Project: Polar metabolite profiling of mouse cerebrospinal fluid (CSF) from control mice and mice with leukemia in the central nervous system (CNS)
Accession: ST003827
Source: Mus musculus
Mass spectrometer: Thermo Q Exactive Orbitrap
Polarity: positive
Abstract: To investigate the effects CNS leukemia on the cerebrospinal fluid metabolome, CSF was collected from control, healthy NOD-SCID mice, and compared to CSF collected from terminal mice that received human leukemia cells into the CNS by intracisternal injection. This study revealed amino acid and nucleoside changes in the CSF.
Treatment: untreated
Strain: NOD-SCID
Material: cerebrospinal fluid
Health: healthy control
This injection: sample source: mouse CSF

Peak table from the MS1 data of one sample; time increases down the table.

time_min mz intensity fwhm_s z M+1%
6.48 125.023 3.5e5 25 - -
6.48 341.154 3.0e5 22 - -
6.48 102.083 2.8e5 19 - -
6.48 142.063 2.5e5 16 - -
6.48 112.095 2.2e5 17 - -
6.48 210.196 2.0e5 37 - -
6.48 445.977 1.5e5 13 - -
6.48 373.123 1.4e5 8 - -
6.51 230.102 5.5e5 33 - -
6.51 194.102 5.3e5 27 - -
6.51 226.118 4.8e5 40 - -
6.51 143.034 3.7e5 32 - -
6.51 358.196 2.9e5 30 - -
6.51 191.074 2.6e5 14 - -
6.51 838.911 2.5e5 41 - -
6.51 363.091 2.3e5 14 - -
6.51 141.070 1.9e5 11 - -
6.51 99.055 1.9e5 29 - -
6.51 438.123 1.8e5 19 - -
6.54 193.118 2.3e6 16 - -
6.54 244.092 2.0e6 21 1 10
6.54 95.060 8.1e5 54 - -
6.54 102.058 6.1e5 14 - -
6.54 365.127 4.7e5 29 - -
6.54 173.044 2.7e5 27 - -
6.54 164.082 2.5e5 30 - -
6.54 136.087 2.1e5 45 - -
6.54 266.074 1.8e5 11 - -
6.54 369.149 1.7e5 21 - -
6.54 182.092 1.6e5 10 - -
6.56 160.073 3.2e5 16 - -
6.56 319.065 1.9e5 32 - -
6.59 292.119 2.7e5 17 - -
6.59 276.195 2.3e5 87 - -
6.59 214.082 2.1e5 13 - -
6.59 298.091 1.8e5 22 - -
6.59 207.076 1.7e5 13 - -
6.62 367.142 1.6e6 21 1 18
6.62 204.134 2.7e5 21 - -
6.62 156.029 2.4e5 32 - -
6.62 630.047 2.4e5 52 - -
6.62 306.108 2.3e5 25 - -
6.62 263.095 2.1e5 87 - -
6.62 108.044 1.7e5 33 - -
6.62 108.068 1.7e5 11 - -
6.62 145.061 1.3e5 11 - -
6.64 351.139 3.8e5 25 - -
6.64 145.170 3.4e5 57 - -
6.64 302.134 2.9e5 59 - -
6.64 189.123 1.6e5 21 - -
6.67 224.112 2.3e6 25 1 10
6.67 134.081 1.4e6 29 - -
6.67 197.055 1.2e6 79 - -
6.67 160.108 6.3e5 14 - -
6.67 113.023 5.8e5 30 - -
6.67 120.102 5.2e5 14 - -
6.67 163.071 4.4e5 17 - -
6.67 233.084 3.7e5 41 - -
6.67 171.149 3.6e5 165 - -
6.67 162.112 2.7e5 41 - -
6.67 320.114 2.3e5 30 - -
6.67 241.118 2.2e5 16 - -
6.67 135.055 2.1e5 40 - -
6.67 96.044 2.1e5 35 - -
6.67 80.049 1.8e5 19 - -
6.67 309.128 1.5e5 13 - -
6.70 247.128 1.2e6 19 - -
6.70 127.039 9.9e5 21 - -
6.70 305.134 8.3e5 52 - -
6.70 145.049 5.5e5 21 - -
6.70 260.123 2.6e5 46 - -
6.70 204.159 2.0e5 11 - -
6.70 208.108 1.8e5 10 - -
6.70 185.164 1.8e5 44 - -
6.70 422.128 1.4e5 18 - -
6.75 152.057 7.8e5 16 - -
6.75 263.123 7.7e5 51 - -
6.75 152.107 2.0e5 10 - -
6.75 118.122 1.5e5 11 - -
6.75 191.081 1.4e5 8 - -
6.77 307.121 9.2e5 18 1 18
6.80 269.124 6.0e5 24 - -
6.80 188.103 3.3e5 30 - -
6.80 230.186 1.7e5 6 - -
6.83 160.097 1.2e6 24 - -
6.83 172.108 1.1e6 32 - -
6.83 269.113 8.0e5 22 - -
6.83 277.139 4.5e5 21 - -
6.83 212.114 2.2e5 13 - -
6.83 396.092 1.9e5 13 - -
6.83 299.086 1.8e5 14 - -
6.85 179.081 2.0e6 32 - -
6.85 407.184 1.4e6 13 1 21
6.85 229.154 7.6e5 30 - -
6.85 380.090 6.4e5 41 - -
6.85 235.128 4.4e5 32 - -
6.85 188.055 3.9e5 22 - -
6.85 129.102 3.4e5 32 - -
6.85 214.118 3.2e5 60 - -
6.85 178.134 2.2e5 13 - -
6.85 289.055 1.7e5 22 - -
6.85 235.100 1.6e5 18 - -
6.85 273.253 1.5e5 19 - -
6.85 82.052 1.3e5 14 - -
6.88 271.139 9.6e5 18 - -
6.88 210.097 2.8e5 43 - -
6.88 75.093 1.6e5 21 - -
6.88 198.123 1.5e5 16 - -
6.91 284.196 9.0e5 43 - -
6.91 428.275 4.5e5 62 - -
6.91 440.942 4.3e5 45 - -
6.91 196.108 4.3e5 37 - -
6.93 280.149 6.3e5 14 - -
6.93 186.123 5.0e5 65 - -
6.93 431.383 3.3e5 49 - -
6.93 235.092 3.3e5 19 - -
6.93 236.112 2.4e5 92 - -
6.93 267.154 2.0e5 37 - -
6.93 98.096 2.0e5 27 - -
6.93 307.149 1.8e5 21 - -
6.93 145.061 1.6e5 11 - -
6.96 130.086 2.2e6 21 - -
6.96 294.117 5.3e5 38 - -
6.96 74.094 2.4e5 30 - -
6.96 378.139 2.1e5 13 - -
6.96 193.061 1.4e5 18 - -
6.99 159.113 2.5e5 16 - -
6.99 178.050 1.5e5 11 - -
7.07 230.113 1.6e6 19 - -
7.07 232.129 7.4e5 14 - -
7.07 251.102 7.0e5 25 - -
7.07 206.077 6.2e5 32 - -
7.07 208.092 5.2e5 13 - -
7.07 253.118 4.2e5 19 - -
7.07 117.138 3.4e5 51 - -
7.07 326.070 3.1e5 24 - -
7.07 176.128 3.0e5 18 - -
7.07 309.137 3.0e5 11 - -
7.07 354.150 2.6e5 19 - -
7.07 279.118 2.6e5 54 - -
7.07 252.134 2.0e5 18 - -
7.07 324.128 1.9e5 22 - -
7.09 113.071 2.4e6 16 - -
7.09 224.083 2.1e6 18 - -
7.09 254.094 9.6e5 5 - -
7.09 167.154 8.0e5 413 - -
7.09 127.086 6.8e5 11 - -
7.09 226.080 6.5e5 19 - -
7.09 268.128 6.3e5 8 - -
7.09 213.123 6.3e5 35 - -
7.09 207.057 5.8e5 11 - -
7.09 202.180 5.7e5 175 - -
7.09 349.140 3.1e5 10 - -
7.09 183.149 2.8e5 81 - -
7.09 332.144 2.6e5 16 - -
7.09 321.128 2.6e5 51 - -
7.09 114.066 2.5e5 8 - -
7.09 157.097 2.4e5 22 - -
7.09 148.087 2.3e5 78 - -
7.09 153.102 2.2e5 14 - -
7.12 267.133 2.4e6 10 - -
7.12 181.028 1.4e6 33 - -
7.12 168.076 6.1e5 10 - -
7.12 293.133 4.5e5 156 - -
7.12 413.140 4.4e5 13 - -
7.12 89.071 4.1e5 35 - -
7.12 186.087 3.9e5 10 - -
7.12 125.107 3.7e5 89 - -
7.12 177.087 3.0e5 14 - -
7.12 143.118 2.9e5 8 - -
7.12 222.055 2.8e5 40 - -
7.15 310.112 1.5e6 37 - -
7.15 288.107 1.4e6 22 - -
7.15 180.113 1.2e6 19 - -
7.15 168.069 5.7e5 16 - -
7.15 267.058 5.3e5 8 - -
7.15 254.113 4.8e5 32 - -
7.15 200.103 3.9e5 24 - -
7.15 112.087 3.9e5 48 - -
7.15 224.039 3.7e5 10 - -
7.15 109.076 3.6e5 22 - -
7.15 544.047 3.0e5 10 - -
7.15 140.002 2.6e5 19 - -
7.15 133.069 2.4e5 25 - -
7.17 211.069 2.2e6 6 - -
7.17 393.168 1.1e6 8 - -
7.17 339.067 5.2e5 8 - -
7.17 151.079 2.3e5 21 - -
7.20 137.071 2.4e6 114 - -
7.20 198.076 2.3e6 11 - -
7.20 180.065 2.2e6 10 - -
7.20 362.144 2.1e6 13 - -
7.20 368.127 2.0e6 6 1 20
7.20 129.066 1.9e6 10 - -
7.20 205.118 1.5e6 10 - -
7.20 308.144 1.2e6 6 - -
7.20 286.103 1.1e6 8 - -
7.20 436.144 1.1e6 11 - -
7.20 147.076 1.0e6 16 - -
7.20 242.113 9.4e5 10 - -
7.20 262.175 7.3e5 10 - -
7.20 297.107 3.8e5 32 - -
7.20 217.154 2.7e5 14 - -
7.23 266.086 2.3e6 14 - -
7.23 358.123 2.2e6 10 - -
7.23 242.065 2.1e6 16 - -
7.23 367.004 2.1e6 8 - -
7.23 143.045 2.0e6 6 - -
7.23 559.997 1.9e6 6 - -
7.23 259.092 1.9e6 16 - -
7.23 303.070 1.7e6 8 - -
7.23 347.108 1.7e6 8 - -
7.23 289.102 1.7e6 13 - -
7.23 271.092 1.6e6 11 - -
7.23 178.107 1.6e6 10 - -
7.23 176.037 1.5e6 6 - -
7.23 261.144 1.5e6 8 - -
7.23 299.086 1.4e6 10 - -
7.23 299.075 1.4e6 10 - -
7.23 361.123 1.4e6 10 - -
7.23 305.097 1.3e6 11 - -
7.23 335.107 1.3e6 6 - -
7.23 109.039 1.3e6 13 - -
7.23 387.102 1.3e6 13 - -
7.23 273.060 1.2e6 8 - -
7.23 166.061 1.2e6 5 - -
7.23 317.097 1.2e6 10 - -
7.23 226.071 1.2e6 13 - -
7.23 125.034 1.2e6 5 - -
7.23 331.113 1.2e6 14 - -
7.23 314.086 1.1e6 13 - -
7.23 195.076 9.4e5 16 - -
7.23 168.011 9.0e5 8 - -
7.23 320.097 8.9e5 13 - -
7.23 344.097 8.8e5 16 - -
7.23 310.163 8.7e5 10 - -
7.23 305.086 8.7e5 6 - -
7.23 316.102 8.3e5 17 - -
7.23 561.993 8.0e5 8 - -
7.23 266.077 8.0e5 6 - -
7.23 287.087 7.9e5 14 - -
7.23 329.097 7.8e5 11 - -
7.23 186.039 7.6e5 14 - -
7.23 313.102 7.4e5 27 - -
7.23 228.086 7.2e5 37 - -
7.23 212.055 6.7e5 24 - -
7.23 311.087 6.4e5 8 - -
7.23 167.045 6.3e5 10 - -
7.23 316.113 6.2e5 13 - -
7.23 210.076 6.2e5 14 - -
7.23 272.123 6.0e5 19 - -
7.23 123.096 5.5e5 16 - -
7.23 424.144 5.0e5 13 - -
7.23 288.118 4.7e5 6 - -
7.23 331.064 4.7e5 14 - -
7.23 240.050 4.6e5 16 - -
7.23 120.069 4.5e5 17 - -
7.23 366.138 4.5e5 70 - -
7.23 254.065 4.3e5 14 - -
7.23 348.091 4.1e5 10 - -
7.23 312.119 3.9e5 8 - -
7.23 297.069 3.8e5 21 - -
7.23 246.107 3.7e5 21 - -
7.23 353.118 3.7e5 6 - -
7.23 281.112 3.6e5 16 - -
7.23 373.123 3.6e5 29 - -
7.23 270.108 3.3e5 10 - -
7.23 223.071 3.1e5 11 - -
7.23 408.113 3.1e5 10 - -
7.23 240.086 3.1e5 19 - -
7.23 177.066 3.0e5 49 - -
7.23 238.092 3.0e5 46 - -
7.23 268.081 3.0e5 8 - -
7.23 237.086 2.9e5 10 - -
7.25 233.065 2.2e6 11 - -
7.25 199.071 2.2e6 13 - -
7.25 215.102 1.9e6 17 - -
7.25 303.081 1.7e6 8 - -
7.25 333.081 1.7e6 14 - -
7.25 264.071 1.7e6 6 - -
7.25 103.039 1.5e6 19 - -
7.25 196.060 1.5e6 14 - -
7.25 277.102 1.4e6 17 - -
7.25 258.060 1.3e6 8 - -
7.25 347.096 1.2e6 11 - -
7.25 270.060 1.2e6 8 - -
7.25 345.081 1.2e6 25 - -
7.25 241.081 1.1e6 13 - -
7.25 294.081 1.1e6 14 - -
7.25 200.055 1.0e6 13 - -
7.25 380.118 1.0e6 13 - -
7.25 359.107 1.0e6 13 - -
7.25 377.118 8.8e5 8 - -
7.25 255.049 8.5e5 11 - -
7.25 391.086 8.5e5 11 - -
7.25 422.128 8.4e5 11 - -
7.25 359.060 8.0e5 6 - -
7.25 385.075 7.9e5 11 - -
7.25 88.039 7.7e5 13 - -
7.25 284.076 7.7e5 22 - -
7.25 120.061 7.4e5 21 - -
7.25 354.081 7.4e5 17 - -
7.25 363.092 7.3e5 10 - -
7.25 452.139 7.3e5 10 - -
7.25 288.070 6.8e5 14 - -
7.25 209.055 6.7e5 10 - -
7.25 253.081 6.6e5 13 - -
7.25 194.066 6.4e5 10 - -
7.25 378.102 6.2e5 13 - -
7.25 354.102 6.1e5 10 - -
7.25 347.060 6.0e5 8 - -
7.25 480.134 5.8e5 8 - -
7.25 341.097 5.7e5 17 - -
7.25 298.091 5.4e5 13 - -
7.25 375.091 5.2e5 64 - -
7.25 278.123 4.8e5 22 - -
7.25 171.040 4.8e5 8 - -
7.25 201.050 4.6e5 19 - -
7.25 312.071 4.6e5 11 - -
7.25 282.060 4.6e5 13 - -
7.25 326.086 4.5e5 14 - -
7.25 389.071 4.5e5 10 - -
7.25 187.107 4.2e5 17 - -
7.25 206.066 4.1e5 19 - -
7.25 195.061 4.0e5 14 - -
7.25 438.163 4.0e5 14 - -
7.25 328.113 3.7e5 13 - -
7.25 510.144 3.6e5 10 - -
7.25 160.024 3.4e5 6 - -
7.25 349.123 3.2e5 16 - -
7.25 410.128 3.2e5 11 - -
7.25 402.102 3.2e5 25 - -
7.25 328.102 3.2e5 8 - -
7.25 356.097 3.1e5 24 - -
7.25 120.071 3.1e5 17 - -
7.25 346.124 3.0e5 10 - -
7.25 170.081 2.9e5 16 - -
7.28 306.081 2.0e6 11 - -
7.28 361.076 1.1e6 10 - -
7.28 185.055 7.7e5 22 - -
7.28 85.028 7.0e5 19 - -
7.28 181.061 7.0e5 14 - -
7.28 371.053 6.9e5 8 - -
7.28 289.091 6.6e5 17 - -
7.28 425.139 5.8e5 6 - -
7.28 348.128 5.4e5 27 - -
7.28 394.134 5.0e5 19 - -
7.28 121.062 4.8e5 19 - -
7.28 270.097 4.2e5 21 - -
7.28 296.076 4.1e5 32 - -
7.28 373.075 3.4e5 29 - -
7.28 204.067 3.4e5 6 - -
7.30 120.070 7.0e5 17 - -
7.30 290.134 4.4e5 30 - -
7.30 121.076 4.3e5 103 - -
7.30 304.149 3.4e5 32 - -
7.33 137.034 1.7e6 11 - -
7.33 122.089 9.6e5 16 - -
7.33 242.124 9.3e5 21 - -
7.33 326.107 8.3e5 17 - -
7.33 241.117 6.9e5 16 - -
7.33 275.075 5.7e5 19 - -
7.33 428.139 5.6e5 11 - -
7.33 434.128 5.2e5 25 - -
7.33 520.129 4.7e5 29 - -
7.33 154.097 4.6e5 76 - -
7.33 207.098 4.5e5 17 - -
7.33 133.069 3.4e5 24 - -
7.33 454.156 2.8e5 6 - -
7.36 175.071 1.2e6 16 - -
7.36 140.034 8.1e5 10 - -
7.36 121.087 7.7e5 13 - -
7.36 320.133 7.3e5 13 - -
7.36 70.065 4.7e5 54 - -
7.36 122.090 3.7e5 13 - -
7.36 122.048 3.0e5 10 - -
7.38 163.111 5.2e5 10 - -
7.38 354.138 5.2e5 22 - -
7.38 284.123 5.2e5 25 - -
7.41 402.057 1.0e6 24 - -
7.41 123.084 9.9e5 16 - -
7.41 378.138 6.3e5 19 - -
7.41 161.055 3.0e5 8 - -
7.44 322.076 1.4e6 30 - -
7.44 116.107 8.5e5 35 - -
7.44 194.102 5.1e5 13 - -
7.44 234.116 4.9e5 29 - -
7.44 390.119 3.5e5 30 - -
7.46 215.175 4.0e5 13 - -
7.46 345.128 4.0e5 70 - -
7.46 75.093 2.9e5 22 - -
7.49 241.034 3.4e5 11 - -
7.52 300.070 1.9e6 22 1 14
7.52 382.133 1.6e6 30 1 14
7.52 113.034 9.8e5 17 - -
7.52 367.049 6.3e5 11 - -
7.52 289.072 6.1e5 6 - -
7.52 184.051 4.2e5 11 - -
7.52 412.107 4.1e5 6 - -
7.52 367.063 3.0e5 8 - -
